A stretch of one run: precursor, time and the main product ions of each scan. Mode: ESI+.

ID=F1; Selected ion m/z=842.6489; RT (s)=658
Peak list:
842.651:100
840.628:41
115.077:16
815.519:15
347.135:15
193.088:14
728.530:12
283.017:11
649.945:11
313.098:11
436.893:11
174.051:11
649.055:11
124.935:11
180.109:11
686.837:11
708.482:11
361.161:9
730.511:9
822.538:9
486.288:9
729.509:9
785.580:9
689.535:8
420.999:8
567.215:8
725.593:8
780.094:7

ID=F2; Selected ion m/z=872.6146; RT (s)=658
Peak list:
872.620:100
437.203:18
490.961:15
282.981:15
350.104:14
226.957:14
280.969:13
447.361:13
299.015:13
749.492:12
115.110:12
401.005:12
869.645:12
724.001:12
290.967:11
802.587:11
743.464:10
705.498:9
717.433:9
831.997:9
146.985:9
431.165:9
739.047:9
597.185:8
198.997:8
319.258:8
384.156:8
551.087:8

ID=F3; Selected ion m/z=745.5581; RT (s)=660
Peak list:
745.564:100
633.432:31
634.445:14
743.571:10
743.511:7
409.186:7
521.317:6
635.453:6
176.068:5
246.089:4
721.142:4
557.990:4
307.183:4
163.000:3
681.283:3
613.017:3
518.168:3
634.337:3
634.506:3
338.273:3
410.185:3
567.187:3
151.151:3
674.620:3
391.171:3
542.975:3
667.019:3
375.257:3

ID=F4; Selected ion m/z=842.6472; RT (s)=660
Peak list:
842.654:100
840.634:15
471.166:7
789.189:6
604.533:6
503.447:5
588.956:5
730.522:5
486.267:5
275.031:5
204.977:4
651.520:4
195.105:4
351.225:4
437.275:4
325.204:4
503.383:4
209.036:4
236.027:4
539.082:4
297.006:4
419.148:4
734.486:4
707.004:3
151.144:3
341.161:3
464.157:3
239.133:3

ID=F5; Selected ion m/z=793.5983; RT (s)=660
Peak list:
793.600:100
513.363:31
286.994:18
513.315:17
725.823:16
622.483:15
133.102:15
705.359:15
355.072:14
756.493:14
195.000:14
271.199:13
492.373:13
184.066:13
495.269:13
656.688:13
118.093:12
205.193:12
287.127:12
790.550:12
378.991:11
668.098:11
753.523:11
750.977:11
514.354:10
745.275:10
191.147:10
388.163:10

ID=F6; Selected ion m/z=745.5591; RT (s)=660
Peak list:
745.559:100
633.439:32
521.307:17
634.435:6
743.591:4
635.440:4
522.304:4
201.005:4
633.338:3
410.190:3
743.519:3
191.026:3
105.070:3
409.179:3
258.077:2
678.587:2
642.508:2
724.807:2
472.975:2
359.342:2
453.248:2
591.266:2
744.007:2
701.499:2
722.320:2
743.973:2
295.052:2
503.295:2

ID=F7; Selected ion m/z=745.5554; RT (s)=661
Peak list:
745.555:100
633.430:29
634.434:8
743.588:7
635.452:6
521.310:5
522.305:4
391.175:3
213.163:3
435.947:3
725.150:2
633.504:2
633.365:2
344.993:2
350.917:2
392.034:2
741.462:2
744.036:2
522.351:2
265.178:2
504.413:2
581.327:2
686.587:2
417.057:2
531.189:2
633.321:2
743.514:2
320.196:2

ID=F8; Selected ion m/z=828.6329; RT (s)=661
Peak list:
828.629:100
391.281:84
207.135:35
222.165:31
575.433:25
392.278:14
307.184:13
138.052:11
179.109:10
279.147:10
378.276:10
190.921:9
340.214:9
578.441:9
301.016:8
146.981:8
181.086:8
718.531:8
766.061:8
745.522:7
278.089:7
599.926:7
717.100:7
135.105:7
746.471:7
411.196:7
622.431:7
208.136:7

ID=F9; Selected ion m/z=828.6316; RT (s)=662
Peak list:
391.281:100
828.629:81
392.282:17
194.124:14
575.420:11
222.155:11
135.121:9
255.024:8
240.174:7
393.288:7
349.232:6
279.146:6
480.325:6
769.193:5
149.041:5
545.454:5
579.783:5
576.435:5
207.131:5
267.168:5
193.115:5
247.103:5
342.049:4
682.995:4
740.417:4
369.217:4
759.030:4
576.409:4

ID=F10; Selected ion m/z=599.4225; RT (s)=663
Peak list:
599.428:100
236.203:19
192.915:18
381.180:18
597.521:17
554.159:16
248.202:14
306.279:12
231.084:10
415.197:10
533.002:10
207.952:9
510.967:9
226.956:8
229.237:8
365.007:8
360.183:8
537.035:7

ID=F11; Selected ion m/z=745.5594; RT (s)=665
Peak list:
745.560:100
635.449:27
633.428:22
634.435:14
521.309:11
522.304:11
636.451:7
743.589:7
117.961:6
178.066:5
589.438:5
409.166:5
582.865:5
504.277:5
661.448:5
743.651:4
409.215:4
177.178:4
524.301:4
317.206:4
337.061:4
459.312:4
601.530:4
451.239:4
523.324:4
617.493:4
577.354:3
420.369:3

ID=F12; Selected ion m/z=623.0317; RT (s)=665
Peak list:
623.029:100
540.007:64
477.986:31
455.984:29
475.987:17
391.977:13
289.943:12
393.975:12
478.991:12
558.014:12
559.019:11
414.981:10
291.926:9
209.976:9
619.957:9
394.967:9
415.969:9
413.972:9
386.346:8
352.936:8
602.023:8
496.038:7
217.104:7
286.150:7
469.864:7
206.975:6
267.904:6
374.083:6

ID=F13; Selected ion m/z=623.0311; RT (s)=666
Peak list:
540.008:100
623.025:63
558.021:34
393.977:27
475.995:27
477.981:25
413.980:14
559.027:14
415.979:14
621.402:12
541.010:12
620.371:11
455.993:10
289.945:10
329.959:10
191.968:10
331.974:9
373.966:9
315.178:9
311.945:7
249.968:7
391.974:7
265.952:7
354.943:7
267.940:7
456.045:7
285.965:7
197.976:6

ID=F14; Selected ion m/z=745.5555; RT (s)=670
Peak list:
745.560:100
633.430:20
634.428:15
521.316:12
635.456:9
523.325:8
743.574:4
505.338:4
409.173:3
377.110:3
674.436:3
636.455:3
219.980:3
393.170:3
522.300:3
503.301:3
743.351:2
712.057:2
727.776:2
617.540:2
742.447:2
681.255:2
607.269:2
607.393:2
363.173:2
590.448:2
743.995:2
712.471:2

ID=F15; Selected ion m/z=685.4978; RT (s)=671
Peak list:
617.516:100
619.499:33
618.506:14
685.488:12
341.028:11
683.642:10
545.379:10
210.990:8
651.366:7
647.100:7
387.232:6
623.612:6
197.129:6
227.056:6
518.356:6
682.290:6
439.228:6
319.246:6
551.275:6
619.044:6
683.464:6
643.489:6
647.016:5
550.414:5
683.937:4
617.435:4
621.768:4
325.297:3

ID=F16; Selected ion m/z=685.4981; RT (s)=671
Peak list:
617.507:100
618.516:25
619.512:9
220.957:8
390.687:8
616.022:8
536.165:7
683.318:7
617.424:6
157.986:6
293.207:5
402.318:5
614.375:5
545.356:5
560.109:5
172.032:5
643.444:5
334.703:5
621.835:5
249.091:4
450.042:4
361.285:4
621.559:4
416.333:4
616.482:3
618.391:3
588.345:3
682.261:3

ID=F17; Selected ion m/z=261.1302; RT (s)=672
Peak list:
261.129:100
161.099:15
215.901:12
147.077:12
183.092:11
136.980:10
218.147:10
172.991:7
216.888:4

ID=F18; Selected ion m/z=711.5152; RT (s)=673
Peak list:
643.529:100
644.540:49
645.526:17
119.956:11
491.293:8
278.134:7
327.228:6
628.504:6
292.212:6
440.993:6
663.436:6
709.175:6
551.325:6
507.059:6
546.438:5
193.099:5
552.361:5
667.020:5
584.323:4
620.344:4
707.480:4
665.972:4
227.199:3
441.168:3
497.956:3
497.276:3
644.866:3
644.987:3

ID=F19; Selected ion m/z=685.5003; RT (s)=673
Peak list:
617.510:100
619.510:25
282.295:19
618.510:18
444.340:17
683.447:17
539.092:17
321.216:14
325.003:14
350.350:13
227.135:13
117.960:12
265.996:12
626.954:12
246.111:10
340.974:10
643.442:9
225.037:9
565.287:9
683.583:8
682.569:8
429.125:8
683.261:8
198.087:7
618.434:7
591.218:7
369.029:7
603.841:6

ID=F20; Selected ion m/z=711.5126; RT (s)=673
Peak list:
643.524:100
644.528:31
645.527:22
327.214:6
644.473:5
641.291:5
646.542:4
643.436:4
560.890:4
440.299:4
574.117:4
663.449:4
576.899:4
283.024:4
296.123:4
303.262:4
557.197:4
708.402:3
643.408:3
533.002:3
606.376:3
553.008:3
709.379:3
251.980:3
388.665:3
439.197:3
643.638:3
643.684:3

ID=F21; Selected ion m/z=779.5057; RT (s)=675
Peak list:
643.531:100
184.071:77
644.521:51
264.130:18
775.535:18
723.549:18
647.971:17
643.444:17
251.131:17
776.065:16
252.972:16
692.374:16
775.582:16
158.958:14
345.005:14
266.994:14
620.463:14
725.829:13
355.054:12
635.516:12
156.992:12
434.375:12
645.544:10
640.424:10
643.821:9
449.435:9
615.591:9
612.033:8

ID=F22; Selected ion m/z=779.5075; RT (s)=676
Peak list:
643.520:100
184.073:86
195.993:14
169.023:12
435.181:12
776.685:11
259.100:11
184.964:10
243.134:10
185.081:10
502.936:10
697.970:9
550.466:9
599.494:8
667.448:8
708.641:7
355.071:7
739.482:6
525.322:6
639.397:6
115.063:5

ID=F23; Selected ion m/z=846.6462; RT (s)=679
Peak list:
846.644:100
844.544:14
734.526:11
734.487:9
192.082:9
735.513:9
492.368:8
712.475:7
751.003:7
414.981:7
589.442:6
540.149:6
280.025:6
617.518:6
299.113:6
654.501:6
682.286:6
784.017:6
754.513:5
622.370:5
544.402:5
721.456:5
821.081:5
604.497:5
813.968:5
332.997:4
843.651:4
746.049:4

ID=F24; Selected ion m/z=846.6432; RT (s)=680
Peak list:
846.646:100
231.018:9
604.457:9
735.540:9
507.503:8
521.329:7
844.556:7
843.681:7
232.143:6
521.254:6
734.562:6
743.513:6
769.626:6
806.025:6
606.443:5
253.046:5
589.439:5
662.180:5
845.108:5
342.958:5
734.532:5
607.907:4
837.114:4
387.166:4
766.612:4
842.544:4
639.015:4
735.479:3

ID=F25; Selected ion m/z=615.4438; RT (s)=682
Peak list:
615.439:100
135.973:20
226.946:17
487.316:16
403.964:14
577.523:11
439.997:9
450.975:9
613.456:9
547.301:6
376.871:6

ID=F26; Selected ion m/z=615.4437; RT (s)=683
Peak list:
615.440:100
487.321:17
167.996:12
570.969:11
535.977:10
613.570:10
292.122:9
160.981:9
455.103:9
453.293:9
284.272:9
598.444:9
583.374:8
577.448:7
493.305:7
549.456:7
336.121:6
480.179:6
505.330:6
547.307:6
612.511:6
493.990:5
557.535:5
506.425:4

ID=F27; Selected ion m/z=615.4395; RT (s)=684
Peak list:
615.432:100
611.900:21
218.111:14
362.336:13
185.133:13
175.147:11
548.962:11
359.012:10
200.110:9
612.412:9
613.536:9
558.042:8
593.994:8
533.989:7
527.034:7
386.344:7
413.139:7
595.284:6
548.313:5
167.994:5
608.455:5

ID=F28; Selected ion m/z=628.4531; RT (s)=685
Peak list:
628.455:100
111.119:17
265.193:12
609.092:10
190.902:9
509.063:9
356.057:9
371.120:9
381.139:9
343.202:9
215.156:8
493.073:8
184.996:8
625.271:8
586.984:7
626.535:7
545.003:6
546.000:6
467.018:6
503.341:6
487.317:6
429.303:5
391.016:3

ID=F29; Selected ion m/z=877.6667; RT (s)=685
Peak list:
877.673:100
875.621:20
184.887:19
874.632:16
177.051:16
698.956:14
778.392:14
597.468:13
186.889:13
386.008:12
336.014:11
874.203:10
219.209:10
789.966:10
874.336:10
836.974:10
599.917:8
571.264:8
599.466:8
876.137:7
873.623:6
643.544:5

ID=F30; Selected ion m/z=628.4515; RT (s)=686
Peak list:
628.451:100
158.970:17
151.012:16
115.965:14
371.105:13
265.244:13
589.087:12
251.143:12
607.938:11
353.095:9
561.369:8
357.069:8
403.160:8
590.534:8
626.325:8
607.422:8
585.432:6

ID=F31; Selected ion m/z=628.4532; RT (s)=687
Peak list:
628.450:100
506.357:13
111.117:9
274.978:9
275.147:9
467.250:8
584.002:7
422.995:7
436.968:7
508.004:7
559.981:7
588.474:7
625.270:7
281.054:7
589.452:6
276.190:6
621.404:5
543.016:5
565.060:4
625.458:4

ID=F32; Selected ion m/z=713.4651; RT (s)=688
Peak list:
713.460:100
317.217:19
318.225:13
542.986:12
710.117:12
191.184:9
355.251:9
360.998:9
644.545:9
691.602:8
317.183:8
425.067:8
599.174:8
164.010:7
325.194:7
585.449:7
431.282:7
493.016:6
711.427:6
332.039:6
366.243:6
711.261:6
632.886:6
471.038:5
575.143:4

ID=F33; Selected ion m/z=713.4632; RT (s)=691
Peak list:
713.463:100
461.196:13
528.010:13
644.531:11
188.108:10
509.406:9
327.142:9
582.977:9
270.968:9
209.046:9
319.120:8
317.210:8
643.526:7
413.281:7
131.085:7
439.194:6
575.000:6
314.265:6
711.567:6
658.941:5
219.167:5
710.421:5
711.524:5
163.145:5
374.208:5
395.297:4
621.383:4
374.145:4

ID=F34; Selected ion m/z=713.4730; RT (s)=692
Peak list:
711.403:100
711.442:96
647.268:95
431.231:92
376.205:81
650.402:78
433.007:75
500.970:73
573.474:72
532.783:68
317.205:66
665.960:64
710.369:60
643.517:57
363.025:52
580.225:51
710.488:51
263.162:47
710.603:42
698.697:33
708.058:29
427.290:28

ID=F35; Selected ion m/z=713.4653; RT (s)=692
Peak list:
713.469:100
317.207:22
643.526:15
691.471:13
422.787:10
383.088:10
304.974:10
600.641:10
447.039:10
710.144:9
334.249:9
230.067:9
574.870:8
216.087:8
591.498:8
318.205:7
179.101:7
523.127:7
671.018:6
416.297:6
629.961:6
632.008:6
333.113:6
587.484:6
589.179:6
195.005:6
300.998:6
622.447:6

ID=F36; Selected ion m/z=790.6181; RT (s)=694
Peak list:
722.621:100
723.633:64
420.271:29
724.632:21
787.615:15
787.507:13
788.585:13
587.566:11
124.088:11
363.261:10
585.058:10
588.526:10
226.013:10
149.032:9
422.268:9
251.188:9
585.334:9
788.088:9
727.444:8
420.235:8
184.069:8
655.259:8
682.942:7
720.649:7
773.062:6
380.267:6
371.216:6
679.407:6

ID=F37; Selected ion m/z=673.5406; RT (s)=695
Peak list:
673.545:100
563.431:34
311.158:21
669.904:18
292.153:17
95.080:16
384.968:15
389.189:14
561.412:14
619.428:14
671.634:12
582.471:12
489.330:11
453.004:9
551.499:8
604.849:7
539.988:7

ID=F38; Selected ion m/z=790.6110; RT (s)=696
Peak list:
722.627:100
723.625:45
420.270:15
724.632:12
421.265:8
790.620:6
120.987:5
466.320:5
208.032:5
424.928:4
137.134:4
617.374:4
720.504:4
722.534:4
611.506:4
656.986:3
184.994:3
337.174:3
164.030:3
787.594:3
584.020:3
709.349:3
336.361:3
176.049:3
515.410:2
707.947:2
505.350:2
184.068:2

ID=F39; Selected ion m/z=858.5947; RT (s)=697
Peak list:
722.630:100
723.631:48
799.005:12
488.250:12
420.260:11
722.702:11
855.200:10
815.058:9
366.983:9
376.751:9
449.062:9
340.027:8
601.423:7
727.456:7
158.967:4
378.700:4

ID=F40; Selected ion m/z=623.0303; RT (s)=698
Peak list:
623.039:100
540.008:81
477.989:40
558.021:37
476.000:33
289.943:26
620.370:21
541.012:21
393.971:19
455.996:18
476.997:17
331.954:17
415.962:14
349.974:12
354.939:11
509.241:11
557.970:11
470.693:10
291.364:10
447.352:9
351.142:9
478.033:9
602.017:9
351.118:8
311.004:8
290.933:8
311.960:8
333.919:8

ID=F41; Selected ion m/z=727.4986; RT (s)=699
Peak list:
727.488:100
685.440:28
301.159:25
135.078:20
566.409:18
725.480:17
725.839:16
725.169:15
588.581:15
419.282:14
482.325:14
481.328:13
510.005:13
357.200:13
317.209:12
723.683:11
447.139:10
511.351:9
467.296:9
724.824:9
685.498:9
413.244:8
279.089:8
481.954:8
723.618:8
665.609:7
359.197:7
251.005:7

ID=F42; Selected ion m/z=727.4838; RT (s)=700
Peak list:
727.486:100
725.490:43
725.163:35
685.433:24
308.294:12
298.201:12
284.685:12
566.416:11
156.053:11
306.202:11
567.416:11
723.657:11
263.219:10
200.084:10
496.325:9
661.586:9
421.279:9
135.080:9
540.995:9
401.245:8
513.197:7
685.480:7
407.042:6
603.426:6
117.963:6
657.044:6
643.242:6
557.259:6

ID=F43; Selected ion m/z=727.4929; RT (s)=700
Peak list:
727.490:100
724.842:21
724.753:18
725.462:14
725.545:14
685.447:13
301.154:11
725.170:10
469.303:9
706.148:9
713.056:9
688.992:8
665.463:8
225.058:7
357.201:7
724.641:7
671.538:6
482.333:6
566.414:6
593.235:6
588.556:6
245.061:5
453.288:5
413.285:5
271.898:5
330.002:5
213.133:5
645.023:5

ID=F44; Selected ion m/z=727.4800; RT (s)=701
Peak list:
727.489:100
725.179:18
724.845:16
413.243:15
725.459:14
685.429:13
279.170:12
542.143:12
275.030:11
575.501:10
725.817:10
414.258:9
567.416:9
123.091:9
686.425:9
686.393:8
681.392:8
674.358:8
682.502:7
566.416:7
580.199:6
673.528:6
724.506:5
228.092:5
662.413:5
590.247:4
357.377:4

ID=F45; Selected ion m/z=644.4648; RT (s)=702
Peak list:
644.462:100
333.058:13
423.048:13
418.950:12
582.991:11
410.295:10
235.091:9
613.218:8
441.269:8
516.436:7
629.581:7
602.988:5
642.423:5
589.545:5

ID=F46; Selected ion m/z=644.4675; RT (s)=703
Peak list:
644.466:100
115.961:14
303.058:13
642.097:12
416.793:11
470.194:10
599.029:9
641.484:8
168.001:8
362.341:8
611.444:7
333.018:7
504.947:7
600.270:7
517.357:7
539.060:7
365.027:6
255.897:6
642.447:6
597.377:5
323.294:5
529.962:4
642.339:4

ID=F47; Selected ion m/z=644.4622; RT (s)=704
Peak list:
644.466:100
487.325:10
158.956:10
480.098:9
511.218:9
579.031:8
504.019:8
642.432:7
560.953:7
378.296:7
603.029:7
96.098:6
474.158:6
277.129:6
563.953:5
576.044:5
642.474:5
641.330:5
454.998:4
511.319:4

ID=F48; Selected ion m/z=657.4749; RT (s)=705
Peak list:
657.472:100
587.541:29
654.949:22
325.297:19
421.121:17
156.987:14
289.122:12
575.361:12
587.609:12
588.995:12
226.951:11
655.948:11
405.027:10
620.253:10
550.985:9
596.935:8
191.906:8
591.540:8

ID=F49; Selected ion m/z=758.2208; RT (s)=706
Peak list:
415.038:100
281.049:93
282.051:67
299.064:54
221.085:43
417.034:40
341.017:38
416.037:33
239.091:31
355.067:30
359.029:28
429.087:28
300.058:26
148.063:24
430.089:23
361.037:22
225.046:20
285.014:20
713.469:19
208.042:19
738.746:19
342.018:19
167.060:19
167.032:18
361.998:17
167.820:17
504.106:16
344.912:15

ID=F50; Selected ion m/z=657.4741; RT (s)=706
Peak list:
657.471:100
585.524:20
376.945:19
176.153:18
655.517:18
597.441:13
233.070:13
567.108:13
418.964:12
655.246:12
259.127:11
521.020:9
468.111:7
613.123:6
614.283:5

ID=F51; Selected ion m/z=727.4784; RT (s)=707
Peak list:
727.478:100
725.155:12
725.468:8
685.449:6
685.425:5
724.841:4
455.052:4
591.333:3
725.530:3
192.073:3
147.114:3
229.125:3
643.793:3
557.048:2
725.697:2
526.993:2
375.105:2
537.498:2
357.186:2
491.809:2
408.322:2
642.363:2
283.109:2
251.009:2
495.257:2
659.635:2
686.419:2
582.347:1

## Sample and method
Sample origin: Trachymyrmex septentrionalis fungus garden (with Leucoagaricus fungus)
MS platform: maXis
Material: fungus garden
Setting: Georgia (colony collection site)
Latitude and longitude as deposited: 33.08 N, 81.77 W
Health: healthy
Method: UPLC C18 reversed phase, maXis Q-TOF, ESI positive
Extract: dichloromethane-methanol 2:1
Title: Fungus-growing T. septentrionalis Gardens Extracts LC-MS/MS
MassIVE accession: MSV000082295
